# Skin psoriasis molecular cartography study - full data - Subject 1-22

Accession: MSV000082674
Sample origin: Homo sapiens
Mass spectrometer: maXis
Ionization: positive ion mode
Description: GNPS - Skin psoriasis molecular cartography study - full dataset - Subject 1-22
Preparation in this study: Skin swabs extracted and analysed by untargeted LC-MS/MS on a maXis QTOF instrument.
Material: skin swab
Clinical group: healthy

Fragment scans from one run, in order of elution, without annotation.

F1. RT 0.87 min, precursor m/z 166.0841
<peaks>
166.0865 : 1000,
149.0660 : 63,
131.0511 : 65,
123.0823 : 70,
120.0796 : 860,
111.0794 : 47,
103.0531 : 59,
102.9694 : 50
</peaks>

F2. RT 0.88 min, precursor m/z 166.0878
<peaks>
166.0863 : 1000,
162.0017 : 79,
149.0567 : 36,
138.0521 : 45,
121.0840 : 172,
120.0804 : 865,
84.9599 : 39
</peaks>

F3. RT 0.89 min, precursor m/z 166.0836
<peaks>
166.0873 : 1000,
152.8603 : 49,
149.0985 : 61,
149.0565 : 81,
144.0017 : 40,
124.0947 : 43,
121.0841 : 68,
120.0800 : 525,
119.8690 : 27,
107.0476 : 82,
104.0591 : 47,
103.0571 : 32
</peaks>

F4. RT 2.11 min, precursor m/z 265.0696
<peaks>
265.0677 : 1000,
263.0521 : 124,
243.9104 : 89,
243.0887 : 190,
181.0799 : 84,
177.0217 : 122
</peaks>

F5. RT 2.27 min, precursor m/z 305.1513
<peaks>
303.1489 : 187,
302.6824 : 103,
290.9648 : 60,
279.6929 : 107,
279.3116 : 103,
271.1155 : 206,
259.0630 : 175,
249.9909 : 222,
246.1404 : 191,
231.1214 : 254,
209.0785 : 127,
207.0788 : 147,
191.0667 : 139,
177.0981 : 147,
167.0647 : 250,
153.0562 : 139,
139.0626 : 274,
138.0625 : 306,
137.0584 : 1000,
107.0481 : 238
</peaks>

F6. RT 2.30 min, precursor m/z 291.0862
<peaks>
291.0901 : 793,
288.2655 : 155,
274.0811 : 122,
257.1298 : 107,
220.1018 : 166,
213.0512 : 210,
207.0688 : 550,
204.0616 : 251,
179.0687 : 170,
165.0570 : 225,
139.0400 : 1000,
125.0574 : 240,
123.0458 : 827,
121.0391 : 181,
110.0647 : 136
</peaks>

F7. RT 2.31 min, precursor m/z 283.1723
<peaks>
283.1761 : 1000,
249.0363 : 93,
239.1517 : 337,
195.1245 : 248,
195.0820 : 136,
185.1145 : 53,
177.1180 : 430,
133.0864 : 337,
124.0436 : 207
</peaks>

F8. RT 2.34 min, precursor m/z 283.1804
<peaks>
279.0131 : 426,
266.1552 : 352,
255.1278 : 352,
246.1075 : 269,
195.1250 : 361,
180.9944 : 370,
163.0709 : 518,
161.0155 : 509,
133.0867 : 1000
</peaks>

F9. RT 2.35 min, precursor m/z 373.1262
<peaks>
373.1251 : 1000,
371.1179 : 119,
357.2095 : 135,
355.1648 : 201,
269.0809 : 109,
265.0446 : 112,
261.0163 : 165,
239.0092 : 158,
211.0633 : 142,
201.0322 : 132,
179.0736 : 129,
176.1046 : 254
</peaks>

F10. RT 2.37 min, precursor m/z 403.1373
<peaks>
403.1320 : 1000,
395.0914 : 125,
366.1545 : 188,
364.0386 : 122,
359.0695 : 150,
343.1075 : 137,
314.0418 : 175,
270.0957 : 184,
249.9978 : 156,
235.0071 : 106,
198.0657 : 137,
192.9379 : 50,
140.0671 : 66
</peaks>

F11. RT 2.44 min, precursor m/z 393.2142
<peaks>
393.2088 : 1000,
362.0039 : 25,
357.1213 : 22,
349.1340 : 43,
348.1626 : 43,
326.8810 : 18,
317.1090 : 49,
279.1679 : 100,
251.1194 : 36,
223.0670 : 67,
213.1100 : 60,
209.0709 : 98,
167.0325 : 67
</peaks>

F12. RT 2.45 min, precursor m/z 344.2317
<peaks>
344.2278 : 238,
329.2164 : 52,
328.2116 : 185,
327.2032 : 1000,
315.1448 : 61,
305.0750 : 60,
293.0760 : 59,
283.1731 : 42,
279.0105 : 46,
228.1240 : 60,
221.1330 : 56,
214.1088 : 74,
185.0837 : 160,
177.1103 : 178,
133.0859 : 101,
123.0795 : 57
</peaks>

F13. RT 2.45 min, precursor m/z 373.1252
<peaks>
373.1245 : 1000,
371.2372 : 307,
371.0984 : 86,
303.0884 : 124,
292.0558 : 104,
269.1294 : 86,
259.0510 : 89,
247.9416 : 84,
177.1158 : 41,
133.0884 : 71
</peaks>

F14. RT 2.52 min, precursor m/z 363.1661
<peaks>
363.1634 : 1000,
352.6703 : 11,
346.1128 : 46,
344.0571 : 22,
340.0010 : 10,
328.1176 : 51,
319.0992 : 22,
306.1898 : 12,
305.1571 : 43,
302.0756 : 34,
301.0738 : 32,
260.8823 : 30,
249.1052 : 25,
195.0721 : 14,
169.0725 : 22,
167.0691 : 117,
162.0556 : 27
</peaks>

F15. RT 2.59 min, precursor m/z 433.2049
<peaks>
433.2056 : 1000,
431.2235 : 62,
415.2589 : 112,
391.1249 : 33,
390.1583 : 51,
386.1914 : 53,
346.0845 : 74,
327.1239 : 77,
304.0888 : 112,
303.0887 : 120,
249.0698 : 42,
236.0082 : 80,
221.1353 : 53,
210.1076 : 50,
210.0894 : 36,
209.0775 : 76,
177.9794 : 24,
177.1096 : 42,
176.0657 : 59,
104.0678 : 61
</peaks>

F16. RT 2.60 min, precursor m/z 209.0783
<peaks>
209.0761 : 1000,
207.0302 : 133,
191.0676 : 95,
177.0565 : 121,
143.9928 : 95,
127.1087 : 85,
120.0838 : 121,
95.0854 : 50
</peaks>

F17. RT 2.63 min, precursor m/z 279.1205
<peaks>
279.1195 : 1000,
277.1133 : 173,
261.1405 : 145,
243.1464 : 189,
243.1257 : 104,
235.1777 : 35,
219.0709 : 79,
218.1127 : 107,
214.0852 : 104,
209.0320 : 220,
205.0825 : 104,
123.0781 : 176,
120.0786 : 198
</peaks>

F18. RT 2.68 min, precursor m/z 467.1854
<peaks>
465.2333 : 361,
465.1867 : 787,
449.1940 : 426,
437.1881 : 492,
395.1211 : 869,
331.0282 : 607,
316.0765 : 574,
257.0720 : 607,
251.1253 : 820,
241.0786 : 1000,
183.0677 : 770,
181.0411 : 721,
155.0677 : 754
</peaks>

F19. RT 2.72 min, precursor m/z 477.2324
<peaks>
477.2288 : 1000,
474.2939 : 45,
463.1687 : 82,
459.2856 : 92,
427.1384 : 87,
425.2103 : 75,
416.2485 : 74,
382.2057 : 55,
295.1118 : 70,
288.1195 : 39,
249.1088 : 65,
249.0714 : 45,
237.0448 : 22,
215.1469 : 101,
201.0841 : 141,
167.0730 : 67,
150.0714 : 87,
149.0584 : 90,
138.0607 : 54
</peaks>

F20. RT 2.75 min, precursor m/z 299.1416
<peaks>
297.1758 : 162,
297.1580 : 215,
296.0382 : 228,
283.1126 : 193,
263.1303 : 215,
257.2531 : 193,
253.0798 : 149,
229.1725 : 53,
229.0469 : 171,
225.0485 : 118,
203.0695 : 588,
173.0899 : 193,
171.0002 : 228,
159.0814 : 294,
154.0640 : 197,
141.0656 : 1000
</peaks>

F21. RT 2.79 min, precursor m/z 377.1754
<peaks>
377.1765 : 1000,
375.1636 : 322,
355.1952 : 92,
331.1717 : 153,
325.1289 : 129,
301.1122 : 97,
293.1413 : 111,
277.1196 : 106,
269.0439 : 158,
260.8374 : 54,
219.0567 : 102,
187.0981 : 106,
187.0831 : 82,
183.0774 : 161,
167.0645 : 69,
167.0407 : 64
</peaks>

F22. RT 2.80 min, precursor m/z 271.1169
<peaks>
271.1152 : 1000,
248.0384 : 84,
231.0489 : 62,
229.0894 : 91,
228.2316 : 64,
171.1281 : 67,
167.0845 : 53,
163.1236 : 136,
98.0588 : 92
</peaks>

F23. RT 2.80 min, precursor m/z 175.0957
<peaks>
163.0346 : 866,
159.0980 : 981,
157.0915 : 1000,
97.0613 : 404,
91.0607 : 788
</peaks>

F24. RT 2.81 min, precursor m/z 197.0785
<peaks>
197.0800 : 1000,
195.1187 : 76,
165.0616 : 84,
150.0917 : 43,
137.0593 : 112,
123.0807 : 66
</peaks>

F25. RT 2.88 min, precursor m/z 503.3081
<peaks>
503.3137 : 1000,
501.1945 : 123,
456.1446 : 104,
444.1426 : 182,
418.9828 : 104,
415.2508 : 118,
406.9608 : 101,
389.0861 : 230,
361.1383 : 154,
339.1409 : 129,
313.0852 : 233,
303.1215 : 162,
285.1389 : 126,
274.0878 : 109,
257.0813 : 129,
249.0747 : 143,
247.0777 : 146,
231.1047 : 118,
221.1485 : 140,
219.1214 : 160,
211.1348 : 104,
207.1121 : 174,
205.0823 : 154,
180.0750 : 123,
177.1135 : 120,
167.0727 : 123,
133.0870 : 123,
90.0647 : 143
</peaks>

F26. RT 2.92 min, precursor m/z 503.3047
<peaks>
501.1906 : 196,
500.2100 : 121,
487.2341 : 106,
453.1470 : 99,
415.2493 : 99,
401.0424 : 137,
371.2165 : 205,
339.1983 : 127,
325.1398 : 143,
321.1304 : 121,
314.1944 : 121,
307.1436 : 183,
283.1840 : 298,
266.1645 : 137,
265.1750 : 186,
259.1281 : 193,
237.1346 : 106,
213.0532 : 168,
177.1110 : 603,
133.0829 : 1000
</peaks>

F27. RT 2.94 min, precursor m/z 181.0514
<peaks>
181.0485 : 1000,
159.9694 : 94,
158.9709 : 113,
153.0605 : 109,
141.0540 : 96,
113.9673 : 79,
99.9810 : 83,
95.9745 : 111
</peaks>

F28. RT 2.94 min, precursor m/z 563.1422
<peaks>
563.1344 : 1000,
560.3057 : 53,
546.2881 : 31,
545.9745 : 81,
503.2953 : 40,
451.1518 : 68,
415.1072 : 62,
403.1826 : 90,
365.0793 : 77,
353.2201 : 105,
343.1089 : 73,
323.1446 : 99,
317.1019 : 70,
236.1364 : 132,
197.0803 : 62,
181.0476 : 253,
178.1133 : 106,
167.0690 : 101,
151.0458 : 97
</peaks>

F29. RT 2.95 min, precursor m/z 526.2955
<peaks>
526.2899 : 1000,
485.2758 : 47,
457.0713 : 33,
391.0851 : 35,
343.1056 : 61,
340.1428 : 32,
326.0842 : 31,
325.0995 : 43,
322.1517 : 40,
313.0965 : 68,
303.0991 : 56,
301.0931 : 49,
299.0609 : 28,
267.1596 : 40,
265.1080 : 53,
245.1317 : 32,
245.0440 : 31,
237.1064 : 39,
220.1045 : 85,
219.0995 : 104,
203.0707 : 32,
199.1008 : 30,
189.0911 : 39,
185.0820 : 149,
185.0203 : 45,
181.0509 : 426,
179.0706 : 39,
151.0390 : 110
</peaks>

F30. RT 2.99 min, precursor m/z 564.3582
<peaks>
564.3644 : 1000,
549.3356 : 54,
548.3307 : 173,
547.3356 : 324,
517.4950 : 76,
513.0533 : 70,
504.3222 : 69,
502.2780 : 73,
477.2595 : 61,
464.0655 : 50,
453.9411 : 66,
425.1264 : 82,
366.0910 : 69,
351.1414 : 72,
327.2206 : 82,
323.1282 : 64,
319.1361 : 65,
308.1466 : 57,
307.1291 : 65,
251.1246 : 53,
222.1410 : 87,
207.1019 : 77,
195.1310 : 93,
178.1161 : 136,
177.1168 : 168,
176.0539 : 90,
167.0733 : 179,
89.0584 : 66
</peaks>

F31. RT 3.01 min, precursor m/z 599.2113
<peaks>
599.2047 : 1000,
523.1240 : 93,
511.1664 : 74,
498.1128 : 93,
443.1226 : 74,
436.1775 : 103,
417.1564 : 268,
389.0641 : 109,
385.2135 : 66,
373.1078 : 82,
365.1335 : 82,
363.1688 : 62,
353.0932 : 128,
339.1818 : 163,
334.9875 : 68,
315.1505 : 113,
285.0728 : 151,
277.0959 : 103,
275.0856 : 99,
267.1115 : 89,
251.0871 : 99,
249.1064 : 74,
247.0998 : 103,
240.0328 : 72,
215.0732 : 103,
205.0473 : 363,
197.0780 : 105,
184.0047 : 82
</peaks>

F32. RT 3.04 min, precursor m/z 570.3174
<peaks>
570.3153 : 1000,
567.1277 : 53,
554.2447 : 54,
527.1124 : 61,
517.1950 : 79,
493.1877 : 60,
400.1348 : 55,
377.0469 : 53,
355.1625 : 53,
350.0423 : 95,
333.1946 : 53,
307.0480 : 55,
283.0764 : 48,
279.2009 : 65,
279.0423 : 58,
276.0779 : 47,
267.1312 : 139,
250.1100 : 82,
249.1126 : 475,
249.0661 : 61,
237.1105 : 80,
233.1123 : 103,
231.0981 : 62,
219.1050 : 46,
219.0184 : 84,
199.0651 : 55,
165.0570 : 56,
151.0911 : 54
</peaks>

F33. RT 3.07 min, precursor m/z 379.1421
<peaks>
361.1469 : 129,
337.0977 : 198,
333.1392 : 569,
327.0837 : 144,
319.1162 : 159,
308.9812 : 117,
306.2076 : 263,
301.1139 : 144,
288.0868 : 147,
276.1019 : 171,
268.1677 : 144,
255.9999 : 189,
250.1901 : 216,
249.1119 : 138,
241.0822 : 141,
219.0972 : 198,
207.0614 : 1000,
197.0384 : 144,
182.0469 : 162,
181.0894 : 159,
181.0495 : 434,
179.0707 : 386,
171.0658 : 189,
167.0766 : 263,
165.0570 : 150,
153.0582 : 153,
133.0335 : 258,
107.0479 : 180
</peaks>

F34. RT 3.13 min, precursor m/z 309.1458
<peaks>
309.1445 : 1000,
307.1497 : 75,
296.2727 : 28,
293.1553 : 98,
291.1414 : 147,
280.1611 : 95,
262.0604 : 65,
261.1328 : 93,
237.0097 : 44,
224.1225 : 75,
181.0442 : 68,
139.0523 : 42,
129.0471 : 65,
120.0885 : 109
</peaks>

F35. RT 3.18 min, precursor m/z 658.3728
<peaks>
658.3762 : 1000,
656.3379 : 52,
656.1047 : 31,
655.3600 : 61,
655.2650 : 57,
645.3513 : 43,
599.2056 : 31,
567.3050 : 39,
563.2465 : 37,
555.1362 : 31,
502.2075 : 30,
473.2182 : 57,
401.1793 : 46,
362.1157 : 54,
357.1701 : 34,
339.0870 : 42,
329.1747 : 40,
318.0482 : 39,
301.1009 : 30,
295.1625 : 35,
293.0692 : 30,
289.1100 : 39,
285.1336 : 71,
281.0999 : 40,
271.1031 : 36,
251.1051 : 57,
249.0760 : 30,
209.1532 : 45
</peaks>

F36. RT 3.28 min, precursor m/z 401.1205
<peaks>
401.1223 : 1000,
383.1918 : 60,
381.4016 : 78,
373.1627 : 69,
354.1049 : 60,
347.1575 : 79,
344.2217 : 52,
311.1953 : 51,
293.2076 : 51,
287.0711 : 97,
285.1275 : 76,
261.1099 : 52,
247.0730 : 86,
236.0467 : 83,
211.0814 : 134,
205.9914 : 63,
197.0518 : 75,
188.1195 : 155,
183.0996 : 86,
177.0584 : 76,
163.0301 : 127,
161.1303 : 69,
157.0473 : 131,
140.0475 : 78,
130.0764 : 72,
128.9292 : 85,
125.0630 : 88,
89.0586 : 103
</peaks>

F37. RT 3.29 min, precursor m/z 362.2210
<peaks>
360.1984 : 163,
358.1749 : 141,
345.1485 : 146,
270.0808 : 138,
265.1628 : 195,
259.0288 : 131,
240.0791 : 160,
239.1487 : 136,
219.1290 : 138,
195.1036 : 128,
181.0475 : 237,
180.0762 : 141,
177.1122 : 817,
169.1190 : 178,
167.0784 : 160,
162.0686 : 326,
161.0580 : 489,
157.0849 : 168,
147.0434 : 160,
137.0603 : 141,
134.0927 : 254,
133.0857 : 943,
131.0683 : 249,
124.0808 : 210,
95.0478 : 175,
90.0604 : 262,
89.0609 : 1000,
87.0493 : 217
</peaks>

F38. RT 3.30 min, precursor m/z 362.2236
<peaks>
362.2200 : 95,
353.2235 : 128,
345.1546 : 144,
327.2174 : 136,
317.0840 : 101,
301.1128 : 142,
265.1697 : 131,
247.1310 : 98,
239.1435 : 106,
235.0900 : 98,
222.0922 : 142,
221.1590 : 104,
209.0033 : 142,
203.1288 : 155,
191.0094 : 163,
185.0747 : 117,
179.0693 : 153,
177.1126 : 471,
175.1048 : 112,
167.0667 : 564,
162.9682 : 174,
149.0626 : 177,
147.0424 : 120,
137.0641 : 158,
133.0843 : 1000,
130.0427 : 139,
129.0582 : 150,
89.0613 : 144
</peaks>

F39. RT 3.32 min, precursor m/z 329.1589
<peaks>
329.1625 : 1000,
327.1863 : 221,
327.1108 : 132,
313.1910 : 257,
313.1604 : 204,
311.1815 : 250,
295.1886 : 146,
291.2013 : 339,
271.1275 : 171,
253.0020 : 154,
251.1037 : 139,
249.0556 : 146,
238.1172 : 214,
218.1138 : 264,
216.2095 : 232,
207.0763 : 236,
195.0605 : 129,
164.1132 : 46,
153.9952 : 150
</peaks>

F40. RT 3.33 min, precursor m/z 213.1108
<peaks>
213.1092 : 1000,
197.1163 : 128,
196.1409 : 110,
195.1309 : 190,
195.1025 : 134,
153.1557 : 39,
153.0316 : 42,
144.0013 : 220,
138.0601 : 196,
133.1047 : 184,
111.0809 : 279,
96.0437 : 62,
84.9578 : 181
</peaks>

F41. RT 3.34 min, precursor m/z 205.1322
<peaks>
205.1338 : 1000,
189.1265 : 47,
182.9829 : 103,
178.0958 : 52,
171.0998 : 48,
163.1139 : 60
</peaks>

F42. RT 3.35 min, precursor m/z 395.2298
<peaks>
393.1890 : 196,
384.2365 : 225,
376.2020 : 225,
363.1253 : 193,
359.2654 : 207,
351.1161 : 179,
341.1702 : 179,
309.9966 : 193,
284.1736 : 186,
283.1724 : 414,
265.1595 : 179,
250.9882 : 246,
241.0747 : 196,
221.1387 : 271,
217.1102 : 229,
213.1064 : 329,
177.1093 : 1000,
167.1029 : 318,
167.0701 : 289,
166.0899 : 204,
166.0726 : 175,
155.0643 : 204,
151.0343 : 196,
147.1132 : 171,
134.0878 : 589,
133.0839 : 821,
90.0654 : 268,
89.0575 : 1000
</peaks>

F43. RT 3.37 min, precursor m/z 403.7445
<peaks>
401.2925 : 267,
395.2358 : 233,
347.1589 : 267,
315.1227 : 324,
309.0755 : 267,
303.0961 : 271,
302.1245 : 424,
291.1764 : 229,
284.1831 : 229,
251.9939 : 262,
247.0462 : 252,
239.1484 : 424,
235.1766 : 291,
234.0830 : 248,
231.1055 : 233,
223.1297 : 224,
221.1239 : 305,
219.1168 : 262,
217.1380 : 224,
210.0823 : 262,
193.1340 : 243,
193.0857 : 376,
179.0359 : 248,
175.0707 : 229,
157.0810 : 224,
151.0901 : 248,
133.0847 : 1000,
123.0405 : 300
</peaks>

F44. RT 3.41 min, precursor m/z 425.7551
<peaks>
424.2472 : 130,
415.7701 : 187,
405.1855 : 117,
393.2085 : 110,
391.1850 : 149,
348.2519 : 103,
331.0152 : 110,
328.1066 : 110,
309.1957 : 120,
276.1612 : 130,
259.0863 : 101,
240.1549 : 117,
233.0792 : 134,
230.0564 : 141,
229.0614 : 122,
212.0990 : 125,
211.1000 : 108,
210.1149 : 197,
186.1012 : 110,
178.1226 : 266,
177.1119 : 348,
167.0689 : 149,
144.0808 : 211,
137.0625 : 110,
134.0894 : 134,
133.0849 : 1000,
131.0723 : 158,
89.0618 : 182
</peaks>

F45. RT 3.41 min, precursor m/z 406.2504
<peaks>
389.1668 : 100,
371.2216 : 102,
333.2371 : 149,
332.1154 : 140,
327.1954 : 113,
283.1743 : 198,
283.1307 : 110,
265.1581 : 115,
239.1468 : 170,
233.0842 : 100,
223.1417 : 104,
221.1414 : 261,
219.1173 : 132,
206.0720 : 125,
199.1294 : 140,
195.1269 : 106,
191.0697 : 115,
178.1158 : 153,
177.1125 : 1000,
155.1013 : 170,
150.0616 : 113,
144.8775 : 121,
135.0889 : 134,
133.0851 : 465,
131.0695 : 102,
117.0903 : 276,
115.0739 : 125,
89.0604 : 444
</peaks>

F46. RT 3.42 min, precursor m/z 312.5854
<peaks>
305.0608 : 190,
301.0782 : 467,
295.1672 : 241,
294.1415 : 277,
293.2079 : 168,
285.1184 : 128,
259.2209 : 193,
249.0746 : 157,
242.0553 : 263,
237.0825 : 234,
220.1044 : 193,
211.1674 : 120,
190.0862 : 157,
182.0492 : 314,
181.0466 : 1000,
133.0992 : 248,
133.0609 : 99,
98.9743 : 193
</peaks>

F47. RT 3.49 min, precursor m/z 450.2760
<peaks>
409.1877 : 78,
353.2171 : 175,
343.1105 : 66,
327.1994 : 82,
327.0683 : 77,
315.2041 : 79,
309.1769 : 74,
305.8623 : 83,
284.1732 : 100,
283.1782 : 199,
265.0563 : 96,
223.0040 : 65,
222.1401 : 64,
221.1384 : 142,
219.1209 : 146,
183.1192 : 69,
179.1207 : 110,
177.1130 : 775,
176.1027 : 125,
159.0809 : 66,
155.1004 : 236,
153.0886 : 66,
134.0866 : 82,
133.0855 : 1000,
117.0896 : 72,
111.0737 : 92,
89.0603 : 825,
87.0370 : 65
</peaks>

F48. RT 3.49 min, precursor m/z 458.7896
<peaks>
451.2741 : 46,
397.2484 : 45,
371.2346 : 56,
367.2103 : 44,
353.2260 : 46,
337.1965 : 48,
327.2103 : 55,
320.1812 : 57,
309.6925 : 61,
309.1944 : 45,
289.1596 : 44,
283.1780 : 62,
278.1371 : 70,
276.1548 : 46,
261.1284 : 49,
251.1716 : 49,
223.1561 : 44,
222.1420 : 43,
221.1390 : 217,
199.1279 : 62,
188.1040 : 63,
178.1125 : 111,
177.1121 : 529,
151.0930 : 70,
134.0889 : 90,
133.0857 : 1000,
113.0598 : 42,
89.0613 : 202
</peaks>

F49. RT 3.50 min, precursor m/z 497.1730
<peaks>
495.2263 : 123,
388.1698 : 91,
373.1850 : 114,
359.2481 : 93,
357.0476 : 91,
313.0955 : 925,
309.0290 : 98,
300.1145 : 69,
295.0707 : 117,
277.0909 : 66,
275.0875 : 71,
275.0499 : 149,
271.0976 : 101,
269.1340 : 98,
269.0856 : 96,
268.1672 : 89,
268.1268 : 105,
266.0919 : 137,
245.0829 : 93,
229.0444 : 73,
211.0637 : 80,
185.0792 : 1000,
183.1082 : 87,
181.0477 : 77,
169.0502 : 608,
165.0970 : 141,
151.0379 : 569,
130.0613 : 82
</peaks>

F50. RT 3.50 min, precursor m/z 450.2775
<peaks>
351.2074 : 60,
336.1018 : 57,
335.1414 : 53,
327.2032 : 80,
318.1363 : 97,
309.1955 : 62,
303.1771 : 58,
283.1798 : 85,
265.1678 : 85,
247.0637 : 52,
239.1501 : 120,
222.1446 : 70,
221.1371 : 254,
219.1241 : 131,
200.0608 : 62,
195.1236 : 77,
179.1193 : 62,
178.1139 : 155,
177.1120 : 660,
175.0949 : 62,
166.0982 : 72,
159.0930 : 54,
133.0837 : 1000,
117.0941 : 163,
115.0794 : 78,
107.0699 : 78,
102.0681 : 58,
89.0583 : 683
</peaks>

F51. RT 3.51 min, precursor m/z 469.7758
<peaks>
467.2639 : 276,
461.7637 : 643,
461.2744 : 689,
451.9380 : 195,
450.7743 : 203,
431.2040 : 162,
421.2361 : 265,
353.2147 : 216,
305.1633 : 168,
303.1403 : 214,
286.1837 : 187,
283.1789 : 262,
261.1292 : 235,
256.1243 : 246,
254.1431 : 281,
239.1523 : 168,
233.0644 : 349,
225.1142 : 187,
225.0652 : 214,
221.1334 : 243,
217.1119 : 203,
195.1203 : 178,
193.0688 : 170,
178.1080 : 241,
177.1139 : 984,
133.0883 : 1000,
97.0650 : 159,
89.0580 : 643
</peaks>
